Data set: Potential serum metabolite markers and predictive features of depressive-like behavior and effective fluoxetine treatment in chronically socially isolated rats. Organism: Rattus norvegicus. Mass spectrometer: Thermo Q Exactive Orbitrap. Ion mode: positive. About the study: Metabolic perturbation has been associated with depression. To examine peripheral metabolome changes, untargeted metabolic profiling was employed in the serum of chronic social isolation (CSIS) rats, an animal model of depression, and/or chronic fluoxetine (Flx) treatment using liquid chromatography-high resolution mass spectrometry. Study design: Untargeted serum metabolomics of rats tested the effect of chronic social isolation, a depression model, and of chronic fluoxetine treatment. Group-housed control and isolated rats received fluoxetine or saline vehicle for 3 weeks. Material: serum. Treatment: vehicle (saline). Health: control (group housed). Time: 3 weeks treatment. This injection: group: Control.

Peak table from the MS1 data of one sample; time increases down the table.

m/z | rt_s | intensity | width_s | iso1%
204.995 | 1459 | 7.9e4 | 33 | -
113.059 | 1459 | 1.9e4 | 310 | -
118.086 | 1462 | 1.1e6 | 30 | -
124.039 | 1462 | 1.8e5 | 142 | -
149.059 | 1462 | 2.0e4 | 115 | -
83.080 | 1466 | 4.4e4 | 59 | -
130.159 | 1469 | 5.2e5 | 59 | -
104.070 | 1469 | 2.2e5 | 39 | -
165.112 | 1469 | 2.3e4 | 172 | -
105.042 | 1472 | 9.5e5 | 46 | -
84.057 | 1472 | 4.5e5 | 23 | -
83.069 | 1472 | 1.0e5 | 23 | -
388.341 | 1472 | 3.9e4 | 132 | -
236.164 | 1472 | 2.2e4 | 33 | -
179.014 | 1476 | 2.4e4 | 46 | -
64.016 | 1485 | 1.0e6 | 201 | -
105.042 | 1485 | 1.0e6 | 16 | -
123.055 | 1485 | 6.6e5 | 152 | -
102.055 | 1485 | 2.9e5 | 26 | -
195.087 | 1485 | 2.5e4 | 300 | -
82.065 | 1485 | 1.9e4 | 122 | -
118.086 | 1489 | 1.1e6 | 16 | -
83.052 | 1489 | 6.3e4 | 59 | -
223.014 | 1499 | 2.7e4 | 23 | -
83.080 | 1502 | 4.1e4 | 92 | -
72.081 | 1505 | 1.9e5 | 46 | -
137.998 | 1505 | 3.3e4 | 49 | -
132.987 | 1505 | 2.1e4 | 211 | -
118.086 | 1508 | 1.1e6 | 20 | -
88.076 | 1508 | 1.0e6 | 142 | -
132.102 | 1508 | 5.8e5 | 72 | -
114.066 | 1508 | 5.5e5 | 49 | -
130.159 | 1508 | 5.4e5 | 23 | -
130.086 | 1508 | 3.2e5 | 72 | -
60.045 | 1508 | 3.1e5 | 241 | -
102.055 | 1508 | 2.3e5 | 106 | -
104.070 | 1508 | 2.3e5 | 76 | -
181.988 | 1508 | 1.8e5 | 49 | -
196.004 | 1508 | 5.4e4 | 49 | -
239.097 | 1508 | 3.8e4 | 86 | -
153.993 | 1508 | 3.4e4 | 66 | -
520.507 | 1508 | 2.8e4 | 228 | -
83.058 | 1512 | 3.8e5 | 36 | -
141.113 | 1512 | 2.2e5 | 59 | -
209.138 | 1512 | 4.7e4 | 491 | -
226.164 | 1512 | 2.7e4 | 66 | -
165.046 | 1512 | 2.4e4 | 53 | -
83.040 | 1515 | 4.9e4 | 39 | -
105.042 | 1518 | 6.1e5 | 16 | -
114.066 | 1525 | 4.3e5 | 30 | -
83.053 | 1525 | 7.9e4 | 33 | -
238.082 | 1525 | 2.3e4 | 109 | -
83.075 | 1525 | 1.8e4 | 33 | -
132.102 | 1528 | 5.2e5 | 20 | -
82.048 | 1528 | 2.4e5 | 69 | -
133.063 | 1531 | 2.2e4 | 86 | -
240.101 | 1538 | 3.1e4 | 59 | -
84.081 | 1541 | 7.2e5 | 99 | -
130.159 | 1541 | 5.1e5 | 33 | -
74.060 | 1541 | 3.9e5 | 26 | -
206.073 | 1551 | 2.3e4 | 86 | -
84.057 | 1555 | 4.7e5 | 20 | -
72.081 | 1555 | 1.8e5 | 46 | -
96.057 | 1555 | 2.5e4 | 36 | -
130.159 | 1561 | 5.0e5 | 40 | -
83.063 | 1561 | 3.3e5 | 20 | -
83.070 | 1561 | 4.6e4 | 33 | -
149.071 | 1561 | 1.9e4 | 410 | -
83.081 | 1564 | 4.3e4 | 43 | -
84.057 | 1568 | 5.3e5 | 26 | -
116.070 | 1568 | 4.2e5 | 23 | -
114.066 | 1568 | 4.2e5 | 20 | -
60.056 | 1568 | 2.6e5 | 122 | -
67.042 | 1568 | 1.8e5 | 36 | -
127.072 | 1568 | 2.2e4 | 63 | -
329.324 | 1568 | 1.8e4 | 125 | -
144.982 | 1571 | 1.2e6 | 161 | 5
110.020 | 1571 | 2.5e5 | 13 | -
103.955 | 1571 | 3.2e4 | 267 | -
225.015 | 1571 | 2.4e4 | 26 | -
137.000 | 1571 | 2.1e4 | 86 | -
97.968 | 1571 | 2.0e4 | 66 | -
183.985 | 1571 | 2.0e4 | 82 | -
222.016 | 1571 | 2.0e4 | 20 | -
74.096 | 1591 | 1.6e6 | 23 | -
118.086 | 1594 | 1.0e6 | 66 | -
130.159 | 1594 | 4.4e5 | 43 | -
114.066 | 1594 | 3.7e5 | 20 | -
74.060 | 1594 | 2.9e5 | 30 | -
104.070 | 1594 | 2.2e5 | 20 | -
133.063 | 1594 | 3.1e4 | 79 | -
147.983 | 1594 | 2.4e4 | 23 | -
376.320 | 1594 | 2.3e4 | 333 | -
84.057 | 1597 | 4.9e5 | 26 | -
125.015 | 1597 | 2.7e5 | 36 | -
141.113 | 1597 | 2.1e5 | 86 | -
72.081 | 1597 | 2.0e5 | 83 | -
225.196 | 1597 | 2.0e4 | 119 | -
140.010 | 1597 | 2.0e4 | 99 | -
132.102 | 1601 | 7.6e5 | 92 | -
